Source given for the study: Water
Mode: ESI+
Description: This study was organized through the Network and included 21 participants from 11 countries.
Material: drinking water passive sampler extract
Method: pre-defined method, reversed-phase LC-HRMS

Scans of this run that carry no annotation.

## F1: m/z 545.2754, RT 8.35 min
strong (>30%): 59.0598
medium (5-30%): 55.0535 67.0535 69.0330 77.0378 79.0535 81.0692 91.0539 93.0691 105.0694 107.0851 109.0642 115.0535 119.0851

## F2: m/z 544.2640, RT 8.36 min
strong (>30%): 59.0598
medium (5-30%): 55.0535 67.0535 69.0329 77.0378 79.0535 81.0692 91.0538 93.0690 105.0694 107.0851 109.0641 115.0533 119.0851

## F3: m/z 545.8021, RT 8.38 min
strong (>30%): 59.0598
medium (5-30%): 55.0535 67.0535 77.0378 79.0535 81.0692 91.0538 93.0690 105.0694 107.0851 109.0643 115.0535 119.0850 128.0617

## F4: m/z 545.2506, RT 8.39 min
strong (>30%): 59.0598
medium (5-30%): 55.0535 77.0379 79.0535 81.0694 91.0539 93.0691 105.0694 107.0851 115.0535 119.0850 128.0616
weak (<5%): 67.0534 109.0641

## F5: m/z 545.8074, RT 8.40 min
strong (>30%): 59.0598
medium (5-30%): 55.0535 67.0535 77.0379 79.0535 81.0692 91.0538 93.0692 105.0694 107.0851 115.0536 119.0851
weak (<5%): 109.0641 128.0619

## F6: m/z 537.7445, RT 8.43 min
strong (>30%): 59.0598
medium (5-30%): 55.0534 67.0535 69.0329 77.0378 79.0535 91.0539 93.0691 105.0694 107.0850 115.0534 119.0849 128.0617
weak (<5%): 109.0642

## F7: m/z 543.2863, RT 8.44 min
strong (>30%): 59.0598
medium (5-30%): 55.0535 67.0535 69.0329 77.0379 79.0535 81.0693 91.0539 93.0691 105.0695 107.0851 115.0536 119.0851 128.0616

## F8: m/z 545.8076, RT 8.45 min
strong (>30%): 59.0598
medium (5-30%): 55.0534 67.0535 69.0329 77.0379 79.0535 81.0692 91.0539 93.0691 105.0694 107.0851 115.0534 119.0850 128.0617

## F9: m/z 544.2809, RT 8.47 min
strong (>30%): 59.0598
medium (5-30%): 55.0534 67.0534 69.0329 77.0378 79.0535 81.0693 91.0539 93.0690 105.0693 107.0851 115.0534 119.0850 128.0616

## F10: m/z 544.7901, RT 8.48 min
strong (>30%): 59.0598
medium (5-30%): 55.0535 69.0329 77.0378 79.0535 81.0692 91.0539 93.0690 105.0694 107.0850 109.0641 115.0534 119.0850 128.0614

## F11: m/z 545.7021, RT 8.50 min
strong (>30%): 59.0598
medium (5-30%): 80.0492 91.0538 180.1203
weak (<5%): 101.0781 105.0693 107.0851 115.0534 119.0850 128.0616 133.1002 145.1005 151.0738 181.1235

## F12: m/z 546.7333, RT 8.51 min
strong (>30%): 59.0598 80.0491 180.1204
medium (5-30%): 81.0547 91.0537 101.0782 181.1237
weak (<5%): 105.0694 107.0851 115.0536 119.0850 128.0616 146.0598 151.0734

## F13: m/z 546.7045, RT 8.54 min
strong (>30%): 59.0598 80.0492 180.1210
medium (5-30%): 81.0548 101.0782 146.0596 181.1237
weak (<5%): 89.0591 100.0721 118.0647 133.0851

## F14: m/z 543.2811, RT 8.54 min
strong (>30%): 59.0598 80.0494 180.1205
medium (5-30%): 45.0516 53.0377 73.0834 81.0544 101.0783
weak (<5%): 45.0326 77.0378 89.0591 91.0538 105.0693 181.1237

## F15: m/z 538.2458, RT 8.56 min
strong (>30%): 80.0495 180.1205
medium (5-30%): 45.0516 53.0377 59.0597 73.0833 81.0543 101.0782
weak (<5%): 45.0326 77.0378 91.0538 181.1237

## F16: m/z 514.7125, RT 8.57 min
strong (>30%): 80.0496 180.1205
medium (5-30%): 45.0517 53.0377 59.0597 73.0833 81.0542 101.0782
weak (<5%): 45.0326 77.0378 91.0538 181.1237

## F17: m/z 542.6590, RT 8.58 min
strong (>30%): 80.0496 180.1206
medium (5-30%): 45.0517 53.0377 59.0597 73.0833 81.0543 101.0783
weak (<5%): 45.0326 91.0538 117.0576 181.1237

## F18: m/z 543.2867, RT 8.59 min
strong (>30%): 80.0495 180.1205
medium (5-30%): 45.0517 53.0377 59.0597 73.0833 81.0543 101.0782
weak (<5%): 45.0326 77.0378 91.0539 181.1237

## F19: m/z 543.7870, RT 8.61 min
strong (>30%): 59.0597 80.0493 180.1204
medium (5-30%): 45.0516 53.0377 73.0834 81.0543 101.0782
weak (<5%): 55.0534 77.0378 79.0535 91.0538 105.0693 181.1236

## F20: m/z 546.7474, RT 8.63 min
strong (>30%): 59.0597 80.0491 180.1206
medium (5-30%): 81.0547 101.0781 181.1237
weak (<5%): 91.0537 100.0721 118.0646 146.0596

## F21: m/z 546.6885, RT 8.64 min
strong (>30%): 59.0598 80.0491 180.1206
medium (5-30%): 81.0547 101.0783 181.1239
weak (<5%): 81.0674 91.0538 100.0721 105.0693 118.0647 128.0625 133.0851 146.0595

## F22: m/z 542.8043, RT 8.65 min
strong (>30%): 59.0597 80.0491 180.1203
medium (5-30%): 45.0326 45.0516 53.0376 73.0832 77.0378 79.0534 81.0540 91.0538 101.0782 105.0693 119.0849

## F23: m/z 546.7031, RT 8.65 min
strong (>30%): 59.0598 80.0491 180.1204
medium (5-30%): 81.0547 101.0783 181.1237
weak (<5%): 91.0538 100.0723 105.0693 115.0535 128.0630 133.0851 133.0994 146.0596

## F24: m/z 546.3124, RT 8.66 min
strong (>30%): 59.0598 80.0490 180.1203
medium (5-30%): 45.0326 45.0516 53.0376 55.0534 73.0832 77.0378 79.0534 81.0541 91.0538 101.0782 105.0693

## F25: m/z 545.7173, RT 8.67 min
strong (>30%): 59.0598 80.0491 180.1204
medium (5-30%): 81.0547 101.0783 181.1237
weak (<5%): 91.0538 105.0693 115.0535 119.0850 128.0627 133.0850 133.0997 146.0599

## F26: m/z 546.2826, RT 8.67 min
strong (>30%): 59.0597 80.0490 180.1204
medium (5-30%): 45.0326 45.0516 53.0376 55.0535 77.0379 79.0535 91.0539 93.0691 101.0780 105.0694 119.0851

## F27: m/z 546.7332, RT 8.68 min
strong (>30%): 59.0598 80.0491 180.1203
medium (5-30%): 81.0547 101.0782 181.1235
weak (<5%): 91.0537 105.0693 115.0534 119.0850 123.0802 128.0625 146.0598 189.1349

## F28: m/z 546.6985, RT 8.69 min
strong (>30%): 59.0598 180.1203
medium (5-30%): 80.0491 101.0781 181.1235
weak (<5%): 81.0546 91.0538 105.0693 107.0851 115.0534 119.0850 123.0799 128.0624 189.1356

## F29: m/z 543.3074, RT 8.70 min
strong (>30%): 59.0597 80.0491
medium (5-30%): 55.0534 77.0378 79.0535 81.0692 91.0538 93.0691 105.0694 107.0851 115.0535 119.0850 128.0622 180.1203

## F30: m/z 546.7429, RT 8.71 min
strong (>30%): 59.0597 180.1203
medium (5-30%): 80.0491 101.0781
weak (<5%): 81.0545 91.0537 105.0693 107.0851 115.0534 119.0850 123.0801 128.0625 145.1004 181.1237

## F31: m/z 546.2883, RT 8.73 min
strong (>30%): 59.0598
medium (5-30%): 80.0491 91.0537 101.0779 180.1203
weak (<5%): 93.0690 105.0693 107.0851 115.0535 119.0850 123.0800 128.0623 145.1004 181.1235

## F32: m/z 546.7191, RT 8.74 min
strong (>30%): 59.0597
medium (5-30%): 80.0490 91.0538 180.1204
weak (<5%): 99.0434 101.0779 105.0692 115.0534 119.0850 123.0800 128.0621 145.1004 161.0953 179.1153

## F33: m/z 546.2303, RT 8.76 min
strong (>30%): 59.0597
medium (5-30%): 80.0491 91.0538 180.1203
weak (<5%): 93.0690 101.0780 105.0693 107.0850 115.0533 119.0849 128.0618 145.1004 179.1156 189.1348

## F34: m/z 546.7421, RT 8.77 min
strong (>30%): 59.0598
medium (5-30%): 80.0491 91.0537 180.1205
weak (<5%): 99.0434 101.0780 105.0693 107.0851 115.0535 119.0851 128.0619 161.0952 179.1160 189.1353

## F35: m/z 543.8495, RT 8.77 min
strong (>30%): 59.0597
medium (5-30%): 55.0534 77.0379 79.0535 80.0491 81.0692 91.0538 93.0692 105.0694 107.0851 115.0535 119.0850 128.0620 180.1201

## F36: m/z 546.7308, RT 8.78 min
strong (>30%): 59.0597
medium (5-30%): 80.0491 105.0692 180.1203
weak (<5%): 91.0536 107.0850 115.0534 119.0849 128.0617 131.0843 133.1001 145.1003 179.1148 189.1349

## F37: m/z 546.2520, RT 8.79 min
strong (>30%): 59.0597
medium (5-30%): 55.0534 67.0534 77.0378 79.0534 80.0491 81.0691 91.0538 93.0690 105.0693 107.0850 115.0533 119.0850 180.1200

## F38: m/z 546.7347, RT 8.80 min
strong (>30%): 59.0597
medium (5-30%): 80.0491 91.0537 105.0692 180.1204
weak (<5%): 93.0691 107.0850 115.0534 119.0850 123.0799 128.0617 133.1001 145.1004 179.1153

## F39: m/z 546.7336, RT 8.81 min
strong (>30%): 59.0597
medium (5-30%): 80.0491 91.0538 180.1203 322.2477 340.2585
weak (<5%): 105.0692 115.0535 119.0850 123.0800 128.0616 145.1004 189.1350 362.2402

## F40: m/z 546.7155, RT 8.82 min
strong (>30%): 59.0597
medium (5-30%): 80.0490 180.1202 322.2479 340.2588 362.2404
weak (<5%): 91.0537 105.0693 115.0534 119.0850 123.0800 128.0616 145.1003 209.1641

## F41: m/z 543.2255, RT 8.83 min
strong (>30%): 59.0597
medium (5-30%): 55.0534 69.0692 77.0378 79.0535 80.0492 91.0538 93.0690 96.0802 105.0694 107.0850 114.0907 115.0534 119.0850

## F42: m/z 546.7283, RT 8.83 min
strong (>30%): 59.0597
medium (5-30%): 80.0490 91.0538 180.1202 322.2480 340.2586 362.2403
weak (<5%): 105.0693 115.0533 119.0851 123.0799 128.0615 189.1354 209.1641

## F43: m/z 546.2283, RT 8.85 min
strong (>30%): 59.0597
medium (5-30%): 91.0538 105.0693 180.1202 322.2479 340.2585 362.2404
weak (<5%): 80.0491 115.0533 119.0848 128.0614 133.1001 145.1004 209.1640

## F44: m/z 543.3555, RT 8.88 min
strong (>30%): 59.0597
medium (5-30%): 45.0326 55.0534 67.0534 77.0378 79.0534 80.0492 91.0538 93.0691 105.0693 107.0850 115.0534 119.0850 128.0616

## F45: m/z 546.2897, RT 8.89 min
strong (>30%): 59.0597
medium (5-30%): 45.0325 55.0534 77.0378 79.0534 80.0492 81.0691 89.0589 91.0537 93.0690 105.0693 107.0850 115.0534 119.0850

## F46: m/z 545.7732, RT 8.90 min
strong (>30%): 59.0597
medium (5-30%): 45.0326 55.0534 67.0534 77.0379 79.0535 81.0691 89.0590 91.0538 93.0690 105.0693 107.0850 115.0535 119.0850

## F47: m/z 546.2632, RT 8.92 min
strong (>30%): 59.0597
medium (5-30%): 45.0326 55.0533 77.0378 79.0534 81.0692 89.0589 91.0538 93.0689 105.0693 107.0850 109.0641 115.0534 119.0850

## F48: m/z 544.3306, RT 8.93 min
strong (>30%): 59.0597
medium (5-30%): 45.0325 55.0534 69.0329 77.0379 79.0534 89.0590 91.0539 93.0690 105.0693 107.0851 115.0535 119.0851 128.0615

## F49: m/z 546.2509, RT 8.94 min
strong (>30%): 59.0597
medium (5-30%): 45.0325 55.0534 67.0534 69.0329 77.0378 79.0535 91.0538 93.0690 105.0693 107.0850 115.0534 119.0849 128.0615

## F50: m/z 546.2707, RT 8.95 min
strong (>30%): 59.0597
medium (5-30%): 45.0326 55.0534 69.0329 77.0378 79.0535 81.0692 91.0538 93.0689 105.0693 107.0850 109.0640 115.0535 119.0849

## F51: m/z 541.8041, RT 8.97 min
strong (>30%): 59.0597
medium (5-30%): 55.0534 69.0329 77.0379 79.0535 81.0691 91.0538 93.0690 105.0694 107.0850 109.0641 115.0535 119.0850 128.0617

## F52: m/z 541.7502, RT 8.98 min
strong (>30%): 59.0597
medium (5-30%): 55.0534 67.0534 69.0330 77.0378 79.0534 81.0693 91.0538 93.0689 105.0693 107.0850 115.0535 119.0851 128.0617

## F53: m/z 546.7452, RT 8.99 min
strong (>30%): 59.0597
medium (5-30%): 91.0538 105.0692 140.0722 198.0972
weak (<5%): 107.0850 115.0534 119.0849 128.0617 133.1000 145.1004 161.0954 180.1199 189.1354

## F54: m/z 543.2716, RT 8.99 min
strong (>30%): 59.0597
medium (5-30%): 55.0534 67.0534 69.0331 77.0378 79.0534 81.0693 91.0538 93.0690 105.0693 107.0850 109.0641 115.0535 119.0850

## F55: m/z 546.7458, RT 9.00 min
strong (>30%): 59.0597 140.0721
medium (5-30%): 91.0537 105.0692 112.0772 198.0971
weak (<5%): 93.0689 107.0850 115.0533 119.0849 128.0615 133.0999 161.0951 180.1199

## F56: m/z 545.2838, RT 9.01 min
strong (>30%): 59.0597
medium (5-30%): 55.0534 67.0534 77.0379 79.0534 81.0692 85.0662 91.0538 93.0690 105.0693 107.0850 115.0534 119.0850 198.0973

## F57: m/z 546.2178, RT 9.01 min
strong (>30%): 59.0597 140.0722 198.0970
medium (5-30%): 91.0537 105.0692 112.0774 141.0744
weak (<5%): 107.0851 115.0533 119.0850 128.0617 133.0999 180.1199 199.1032

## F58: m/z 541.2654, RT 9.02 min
strong (>30%): 59.0597
medium (5-30%): 55.0534 70.0474 77.0378 79.0534 85.0664 91.0539 93.0690 105.0693 107.0850 115.0534 119.0850 124.0456 198.0973

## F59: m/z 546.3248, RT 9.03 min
strong (>30%): 59.0597 140.0722 198.0970
medium (5-30%): 112.0775 141.0749
weak (<5%): 91.0537 105.0693 107.0851 115.0533 119.0849 128.0618 133.1000 180.1198 199.1025

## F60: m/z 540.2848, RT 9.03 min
strong (>30%): 59.0597
medium (5-30%): 55.0534 70.0475 77.0378 79.0534 85.0663 91.0538 93.0689 105.0693 112.0771 119.0850 124.0456 124.9991 198.0971

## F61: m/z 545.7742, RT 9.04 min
strong (>30%): 59.0597 140.0722 198.0970
medium (5-30%): 112.0774 141.0750 199.1018
weak (<5%): 91.0536 105.0692 107.0850 115.0533 119.0849 124.9990 128.0618 133.1000

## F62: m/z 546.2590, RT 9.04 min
strong (>30%): 59.0597
medium (5-30%): 55.0533 70.0474 77.0378 79.0534 85.0663 91.0537 93.0689 105.0693 112.0772 119.0850 124.0455 124.9992 198.0972

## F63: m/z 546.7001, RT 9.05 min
strong (>30%): 59.0597 140.0723 198.0970
medium (5-30%): 112.0774 141.0749
weak (<5%): 91.0537 105.0693 107.0849 115.0533 119.0851 128.0615 133.1000 161.0951 199.1026

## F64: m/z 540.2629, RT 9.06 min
strong (>30%): 59.0597
medium (5-30%): 55.0534 70.0475 77.0378 79.0534 85.0664 91.0539 93.0691 105.0693 107.0850 115.0535 119.0850 124.0455 198.0972

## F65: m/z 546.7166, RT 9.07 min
strong (>30%): 59.0597 140.0721 198.0969
medium (5-30%): 91.0537 112.0774 141.0746
weak (<5%): 105.0692 107.0850 115.0534 119.0850 128.0618 133.0999 145.1003 199.1026

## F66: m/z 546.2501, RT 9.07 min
strong (>30%): 59.0596
medium (5-30%): 55.0534 77.0377 79.0534 85.0662 91.0537 93.0689 105.0693 107.0849 115.0534 119.0849 124.0454 128.0616 198.0972

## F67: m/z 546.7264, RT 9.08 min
strong (>30%): 59.0597 140.0720 198.0970
medium (5-30%): 105.0692 112.0774
weak (<5%): 91.0536 107.0850 115.0535 119.0849 128.0616 133.0999 141.0734 145.1003 215.0694

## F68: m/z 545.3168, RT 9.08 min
strong (>30%): 59.0597
medium (5-30%): 55.0534 77.0378 79.0534 81.0691 85.0659 91.0537 93.0690 105.0693 107.0849 115.0535 119.0850 128.0618 198.0972

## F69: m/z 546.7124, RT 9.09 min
strong (>30%): 59.0597 140.0722
medium (5-30%): 91.0537 105.0692 198.0971
weak (<5%): 109.0640 112.0772 115.0534 119.0849 128.0617 179.1144 215.0695 231.1462 347.2023

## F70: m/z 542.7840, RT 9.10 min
strong (>30%): 59.0597
medium (5-30%): 55.0533 69.0333 77.0378 79.0534 91.0538 93.0690 105.0693 107.0849 109.0641 115.0534 119.0849 128.0618 131.0845

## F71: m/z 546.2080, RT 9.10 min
strong (>30%): 59.0597
medium (5-30%): 91.0537 140.0721 198.0972
weak (<5%): 105.0692 115.0533 119.0850 128.0616 133.0999 145.1003 189.1353 215.0695 231.1467 347.2028

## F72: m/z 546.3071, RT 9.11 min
strong (>30%): 59.0596
medium (5-30%): 55.0533 67.0533 77.0378 79.0534 81.0691 91.0537 93.0689 105.0692 107.0849 109.0639 115.0532 119.0849 128.0616

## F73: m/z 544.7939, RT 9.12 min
strong (>30%): 59.0596
medium (5-30%): 55.0533 67.0533 77.0377 79.0533 81.0691 91.0537 93.0689 95.0847 105.0692 107.0849 115.0532 119.0848 128.0617

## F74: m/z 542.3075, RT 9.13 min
strong (>30%): 59.0596
medium (5-30%): 55.0533 67.0533 77.0377 79.0533 81.0690 91.0537 93.0689 95.0846 105.0692 107.0849 115.0533 119.0848 128.0618

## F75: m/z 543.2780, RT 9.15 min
strong (>30%): 59.0596
medium (5-30%): 55.0532 67.0533 77.0377 79.0534 81.0690 91.0537 93.0689 105.0692 107.0849 109.0641 115.0533 119.0849 128.0617

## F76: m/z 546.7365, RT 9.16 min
strong (>30%): 59.0596
medium (5-30%): 91.0536 347.2027
weak (<5%): 57.0324 105.0692 107.0847 109.0638 115.0532 119.0849 128.0614 133.0998 140.0718 145.1003 189.1351

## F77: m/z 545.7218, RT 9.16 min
strong (>30%): 59.0596
medium (5-30%): 55.0533 57.0325 67.0533 77.0377 79.0532 81.0690 91.0537 93.0688 105.0692 107.0849 115.0532 119.0849 128.0616

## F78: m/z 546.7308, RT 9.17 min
strong (>30%): 59.0596
medium (5-30%): 91.0537 347.2030
weak (<5%): 57.0325 77.0376 105.0692 107.0850 115.0533 119.0849 128.0613 133.0995 145.1002 161.0951 189.1353

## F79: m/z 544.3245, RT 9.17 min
strong (>30%): 59.0596
medium (5-30%): 55.0533 57.0324 77.0377 79.0533 81.0690 91.0537 93.0690 105.0693 107.0848 109.0640 115.0533 119.0849 128.0615

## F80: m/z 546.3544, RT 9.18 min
strong (>30%): 59.0596
medium (5-30%): 91.0536 347.2032
weak (<5%): 57.0324 105.0692 107.0848 109.0640 115.0533 119.0848 128.0613 133.0998 145.1003 161.0952 189.1359

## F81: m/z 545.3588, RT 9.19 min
strong (>30%): 59.0596
medium (5-30%): 45.0324 55.0533 57.0325 67.0533 77.0378 79.0533 91.0537 93.0690 105.0692 107.0850 115.0533 119.0849 128.0616

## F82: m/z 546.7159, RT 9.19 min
strong (>30%): 59.0596
medium (5-30%): 91.0537 98.9835 105.0692 347.2030
weak (<5%): 57.0324 115.0533 119.0849 128.0613 133.0851 133.0995 145.1004 179.1144 189.1352

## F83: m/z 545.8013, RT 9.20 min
strong (>30%): 59.0596
medium (5-30%): 45.0324 55.0533 67.0533 77.0377 79.0534 89.0589 91.0537 93.0689 105.0692 107.0849 115.0534 119.0850 128.0616

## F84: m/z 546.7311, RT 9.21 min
strong (>30%): 59.0596
medium (5-30%): 91.0536 98.9836 105.0692 133.0850 347.2030
weak (<5%): 57.0325 89.0588 115.0533 119.0849 128.0615 133.0992 179.1149 231.1470

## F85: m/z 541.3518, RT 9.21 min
strong (>30%): 59.0596
medium (5-30%): 45.0324 55.0533 77.0377 79.0533 80.9729 89.0589 91.0537 93.0689 105.0692 107.0849 115.0534 119.0849 128.0617

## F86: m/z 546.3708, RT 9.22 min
strong (>30%): 59.0596
medium (5-30%): 91.0536 98.9837 105.0691 133.0850 347.2032
weak (<5%): 57.0324 89.0589 115.0533 119.0849 128.0614 133.0992 179.1136 231.1469

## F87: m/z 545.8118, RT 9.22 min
strong (>30%): 59.0596
medium (5-30%): 45.0325 55.0533 57.0325 77.0377 79.0533 80.9729 89.0589 91.0537 93.0689 105.0692 115.0533 119.0849 128.0620

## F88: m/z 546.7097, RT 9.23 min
strong (>30%): 59.0596
medium (5-30%): 91.0536 98.9836 105.0692 133.0847 347.2029
weak (<5%): 57.0325 89.0588 115.0533 119.0848 128.0614 133.0993 179.1131 231.1463

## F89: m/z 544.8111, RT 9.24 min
strong (>30%): 59.0596
medium (5-30%): 45.0324 55.0533 57.0324 67.0533 77.0377 79.0533 81.0690 91.0537 93.0689 105.0692 107.0849 115.0532 119.0849

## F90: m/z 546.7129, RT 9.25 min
strong (>30%): 59.0596
medium (5-30%): 91.0537 98.9836 105.0692 347.2029
weak (<5%): 57.0324 107.0849 115.0532 119.0849 128.0615 133.0849 133.0997 145.1002 189.1360

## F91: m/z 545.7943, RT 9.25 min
strong (>30%): 59.0596
medium (5-30%): 45.0324 55.0533 67.0533 77.0377 79.0533 91.0537 93.0689 105.0692 107.0849 109.0639 115.0535 119.0849 128.0623
